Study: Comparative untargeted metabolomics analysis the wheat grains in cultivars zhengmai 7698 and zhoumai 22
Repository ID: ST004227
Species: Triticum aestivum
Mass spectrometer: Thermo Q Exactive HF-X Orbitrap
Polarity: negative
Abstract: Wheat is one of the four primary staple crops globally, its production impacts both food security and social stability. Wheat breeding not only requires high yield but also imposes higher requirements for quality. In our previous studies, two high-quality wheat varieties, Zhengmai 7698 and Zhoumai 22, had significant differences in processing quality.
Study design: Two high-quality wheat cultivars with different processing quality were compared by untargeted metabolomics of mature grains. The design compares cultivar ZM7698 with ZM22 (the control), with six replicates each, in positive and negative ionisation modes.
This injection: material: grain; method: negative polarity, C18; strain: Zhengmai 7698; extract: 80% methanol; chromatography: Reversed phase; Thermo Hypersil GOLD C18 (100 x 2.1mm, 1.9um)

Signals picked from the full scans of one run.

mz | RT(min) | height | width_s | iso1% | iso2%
455.317 | 10.14 | 2.9e6 | 5 | - | -
918.471 | 10.14 | 2.2e6 | 16 | 52 | -
986.458 | 10.14 | 1.4e6 | 15 | - | -
582.881 | 10.15 | 4.1e6 | 16 | - | -
485.348 | 10.15 | 1.8e6 | 5 | 32 | -
522.915 | 10.15 | 1.3e6 | 17 | - | -
435.252 | 10.16 | 6.5e6 | 6 | 24 | -
469.284 | 10.16 | 1.9e6 | 6 | 35 | -
146.997 | 10.16 | 1.5e6 | 19 | - | -
446.906 | 10.17 | 4.2e6 | 17 | - | -
368.317 | 10.17 | 2.6e6 | 5 | 29 | -
503.240 | 10.17 | 1.3e6 | 7 | 26 | -
335.221 | 10.17 | 1.2e6 | 8 | - | -
402.301 | 10.18 | 1.1e6 | 5 | - | -
369.280 | 10.19 | 6.4e6 | 5 | 28 | 4
473.327 | 10.19 | 2.1e6 | 6 | - | -
267.233 | 10.19 | 2.0e6 | 8 | 20 | -
341.306 | 10.20 | 2.3e6 | 6 | 22 | -
426.923 | 10.20 | 1.3e6 | 17 | - | -
514.893 | 10.21 | 4.5e6 | 16 | - | -
850.483 | 10.21 | 3.2e6 | 16 | 42 | -
981.580 | 10.21 | 2.8e6 | 8 | 60 | 20
928.836 | 10.21 | 2.6e6 | 15 | 19 | -
718.856 | 10.21 | 1.9e6 | 16 | - | -
725.877 | 10.21 | 1.7e6 | 15 | - | -
935.575 | 10.21 | 1.5e6 | 7 | 57 | -
786.843 | 10.21 | 1.3e6 | 15 | - | -
714.845 | 10.21 | 1.3e6 | 18 | - | -
793.864 | 10.21 | 1.2e6 | 15 | - | -
369.301 | 10.22 | 2.0e6 | 5 | - | -
646.857 | 10.22 | 1.7e6 | 16 | - | -
395.278 | 10.23 | 1.1e6 | 5 | - | -
577.375 | 10.23 | 1.0e6 | 6 | 45 | -
577.276 | 10.24 | 4.2e6 | 7 | 27 | -
327.291 | 10.24 | 3.3e6 | 5 | 19 | -
657.889 | 10.24 | 2.1e6 | 17 | 46 | -
996.823 | 10.24 | 1.6e6 | 15 | - | -
645.264 | 10.24 | 1.6e6 | 6 | 32 | -
313.239 | 10.24 | 1.3e6 | 5 | - | -
713.252 | 10.24 | 1.2e6 | 6 | 30 | -
439.322 | 10.25 | 1.1e6 | 5 | - | -
325.275 | 10.27 | 3.1e6 | 5 | 26 | -
397.332 | 10.28 | 3.2e6 | 6 | 25 | -
369.337 | 10.28 | 3.1e6 | 9 | 26 | -
494.911 | 10.28 | 1.5e6 | 17 | - | -
698.873 | 10.28 | 1.0e6 | 15 | - | -
378.918 | 10.28 | 6.0e6 | 17 | - | -
453.926 | 10.28 | 3.3e6 | 17 | - | -
650.869 | 10.28 | 2.9e6 | 16 | 20 | -
578.869 | 10.28 | 2.5e6 | 17 | - | -
362.941 | 10.28 | 1.7e6 | 17 | - | -
1064.810 | 10.28 | 1.1e6 | 15 | - | -
1054.446 | 10.28 | 1.1e6 | 15 | 45 | -
854.831 | 10.28 | 1.0e6 | 15 | 34 | -
792.861 | 10.29 | 7.6e6 | 15 | - | -
860.848 | 10.29 | 4.2e6 | 15 | - | -
510.882 | 10.29 | 2.7e6 | 17 | - | -
758.867 | 10.29 | 1.5e6 | 15 | - | -
1010.458 | 10.29 | 1.4e6 | 7 | 55 | -
690.880 | 10.29 | 1.3e6 | 15 | - | -
568.360 | 10.30 | 2.5e6 | 6 | 26 | -
442.894 | 10.30 | 2.5e6 | 17 | - | -
942.471 | 10.30 | 1.9e6 | 8 | 62 | 33
562.899 | 10.30 | 1.5e6 | 15 | - | -
630.886 | 10.30 | 1.4e6 | 15 | - | -
770.571 | 10.30 | 1.2e6 | 19 | 44 | -
826.855 | 10.30 | 1.2e6 | 15 | - | -
784.504 | 10.30 | 1.1e6 | 18 | - | -
806.496 | 10.31 | 7.6e6 | 9 | 53 | -
830.592 | 10.31 | 6.1e6 | 20 | 44 | 15
589.901 | 10.31 | 3.1e6 | 17 | - | -
874.484 | 10.31 | 2.8e6 | 7 | 48 | -
697.482 | 10.31 | 2.1e6 | 26 | - | -
817.515 | 10.31 | 1.3e6 | 8 | 50 | -
567.352 | 10.32 | 4.2e6 | 6 | - | -
713.496 | 10.32 | 4.0e6 | 27 | - | -
443.317 | 10.32 | 2.2e6 | 6 | 34 | -
343.285 | 10.32 | 2.1e6 | 6 | 20 | -
551.336 | 10.32 | 1.3e6 | 5 | - | -
635.339 | 10.32 | 1.3e6 | 5 | 41 | -
367.247 | 10.33 | 2.8e6 | 5 | 18 | -
423.252 | 10.33 | 2.4e6 | 6 | 26 | -
355.322 | 10.34 | 2.3e6 | 5 | 23 | -
711.506 | 10.36 | 1.5e6 | 8 | - | -
579.331 | 10.37 | 4.2e6 | 7 | 31 | -
941.380 | 10.37 | 3.0e6 | 8 | 47 | -
683.474 | 10.37 | 1.8e6 | 7 | 44 | -
730.548 | 10.37 | 1.5e6 | 7 | 48 | -
415.358 | 10.37 | 1.4e6 | 6 | 29 | -
791.762 | 10.37 | 1.0e6 | 6 | 68 | -
824.664 | 10.37 | 1.0e6 | 5 | 52 | -
661.469 | 10.38 | 6.3e6 | 5 | 43 | 8
385.191 | 10.38 | 5.3e6 | 8 | 22 | -
879.666 | 10.38 | 5.1e6 | 4 | 55 | 15
457.333 | 10.38 | 4.9e6 | 5 | 32 | -
947.652 | 10.38 | 4.7e6 | 5 | 57 | 21
355.158 | 10.38 | 4.6e6 | 5 | 24 | -
873.393 | 10.38 | 4.3e6 | 6 | - | -
1015.640 | 10.38 | 3.7e6 | 5 | 50 | 18
1083.627 | 10.38 | 2.6e6 | 6 | 58 | 22
1157.886 | 10.38 | 2.0e6 | 3 | 63 | -
1225.874 | 10.38 | 2.0e6 | 4 | 65 | 29
1151.615 | 10.38 | 1.7e6 | 6 | - | -
595.426 | 10.38 | 1.6e6 | 6 | 37 | -
1293.861 | 10.38 | 1.4e6 | 5 | 61 | 31
765.516 | 10.38 | 1.3e6 | 11 | - | -
663.414 | 10.38 | 1.2e6 | 6 | 39 | -
413.343 | 10.38 | 1.2e6 | 5 | - | -
511.473 | 10.38 | 1.0e6 | 3 | - | -
805.405 | 10.39 | 6.1e6 | 6 | 42 | 12
301.238 | 10.39 | 4.3e6 | 5 | 20 | -
811.678 | 10.39 | 2.7e6 | 4 | 69 | -
687.630 | 10.39 | 2.2e6 | 5 | 54 | -
313.192 | 10.39 | 2.1e6 | 6 | 21 | 43
381.337 | 10.39 | 1.4e6 | 9 | 29 | -
681.460 | 10.39 | 1.2e6 | 7 | - | -
517.154 | 10.39 | 1.2e6 | 7 | - | -
637.506 | 10.39 | 1.1e6 | 6 | 42 | -
477.395 | 10.40 | 8.0e6 | 11 | 33 | 9
756.599 | 10.40 | 2.4e6 | 9 | 46 | -
453.179 | 10.40 | 2.2e6 | 8 | 28 | -
874.397 | 10.41 | 1.8e6 | 7 | - | -
299.026 | 10.41 | 1.4e6 | 5 | - | -
624.558 | 10.41 | 1.3e6 | 9 | - | -
369.213 | 10.41 | 1.3e6 | 7 | - | -
439.322 | 10.41 | 1.2e6 | 4 | - | -
1219.602 | 10.41 | 1.1e6 | 6 | 75 | -
1152.618 | 10.41 | 1.0e6 | 6 | - | -
1009.367 | 10.42 | 2.2e6 | 8 | 49 | -
721.504 | 10.42 | 1.5e6 | 10 | 44 | -
1077.355 | 10.42 | 1.2e6 | 8 | 52 | -
521.166 | 10.43 | 1.5e6 | 9 | 33 | -
589.154 | 10.43 | 1.4e6 | 9 | 28 | -
731.145 | 10.44 | 6.7e6 | 9 | 25 | -
867.120 | 10.44 | 2.7e6 | 11 | 26 | -
341.306 | 10.44 | 2.6e6 | 5 | 23 | -
353.306 | 10.44 | 2.0e6 | 5 | 22 | -
743.544 | 10.44 | 1.3e6 | 23 | - | -
221.616 | 10.44 | 1.0e6 | 16 | - | -
799.133 | 10.45 | 5.0e6 | 10 | 26 | 7
935.108 | 10.45 | 1.7e6 | 6 | 44 | -
479.374 | 10.45 | 1.2e6 | 11 | - | -
757.415 | 10.45 | 1.2e6 | 6 | 49 | -
459.213 | 10.46 | 7.7e6 | 6 | 22 | 4
423.291 | 10.46 | 1.7e6 | 7 | 31 | -
1003.095 | 10.46 | 1.0e6 | 5 | - | -
927.523 | 10.47 | 1.8e6 | 11 | 54 | -
527.201 | 10.47 | 1.5e6 | 6 | - | -
847.497 | 10.47 | 1.1e6 | 8 | 34 | -
321.211 | 10.48 | 4.5e6 | 7 | 19 | -
969.494 | 10.48 | 4.1e6 | 14 | 44 | -
423.310 | 10.48 | 3.1e6 | 4 | 22 | 60
1037.482 | 10.48 | 2.8e6 | 14 | 55 | -
808.511 | 10.49 | 2.7e6 | 15 | 46 | -
1105.469 | 10.49 | 1.8e6 | 8 | 62 | 23
389.306 | 10.50 | 5.7e6 | 5 | 29 | -
1173.456 | 10.50 | 1.2e6 | 8 | - | -
391.323 | 10.50 | 1.1e6 | 5 | - | -
1241.442 | 10.50 | 1.1e6 | 8 | - | -
653.501 | 10.51 | 1.4e6 | 12 | 50 | -
403.307 | 10.52 | 7.6e6 | 4 | 26 | -
650.869 | 10.52 | 2.5e6 | 7 | - | -
166.040 | 10.53 | 1.5e6 | 6 | - | -
729.179 | 10.53 | 1.0e6 | 5 | 56 | 40
541.270 | 10.54 | 2.8e6 | 6 | 29 | -
780.482 | 10.54 | 2.1e6 | 13 | 43 | -
112.982 | 10.54 | 1.8e6 | 4 | - | -
903.514 | 10.54 | 1.7e6 | 14 | - | -
459.348 | 10.54 | 1.2e6 | 13 | 32 | -
964.631 | 10.55 | 1.1e6 | 12 | - | -
443.248 | 10.56 | 5.5e6 | 5 | 32 | 11
508.341 | 10.56 | 4.4e6 | 7 | 31 | -
636.350 | 10.56 | 1.4e6 | 7 | 32 | -
752.569 | 10.56 | 1.3e6 | 10 | 56 | -
359.153 | 10.56 | 1.1e6 | 5 | - | -
325.275 | 10.57 | 4.5e6 | 5 | 23 | -
563.336 | 10.57 | 1.4e6 | 7 | - | -
393.262 | 10.57 | 1.1e6 | 5 | - | -
585.487 | 10.60 | 6.7e6 | 4 | 38 | 9
721.462 | 10.60 | 4.3e6 | 4 | 44 | 10
653.474 | 10.60 | 4.3e6 | 4 | 39 | -
789.449 | 10.60 | 4.0e6 | 4 | 39 | -
740.568 | 10.60 | 3.8e6 | 9 | 47 | 11
327.254 | 10.60 | 3.0e6 | 6 | 21 | -
857.437 | 10.60 | 2.9e6 | 4 | 50 | -
411.207 | 10.60 | 2.9e6 | 6 | 23 | -
893.136 | 10.60 | 2.8e6 | 7 | 33 | -
925.425 | 10.60 | 2.2e6 | 5 | 52 | -
993.411 | 10.60 | 1.8e6 | 4 | 49 | -
381.174 | 10.60 | 1.4e6 | 7 | - | -
479.194 | 10.60 | 1.4e6 | 5 | - | -
615.170 | 10.60 | 1.3e6 | 6 | - | -
786.574 | 10.60 | 1.2e6 | 11 | - | -
339.208 | 10.60 | 1.1e6 | 5 | - | -
1129.385 | 10.60 | 1.1e6 | 5 | 50 | -
689.174 | 10.61 | 8.2e6 | 6 | 30 | 7
757.161 | 10.61 | 5.8e6 | 7 | 31 | 10
825.149 | 10.61 | 4.8e6 | 7 | 28 | 10
963.627 | 10.61 | 2.0e6 | 11 | - | -
1061.399 | 10.61 | 1.6e6 | 5 | 48 | -
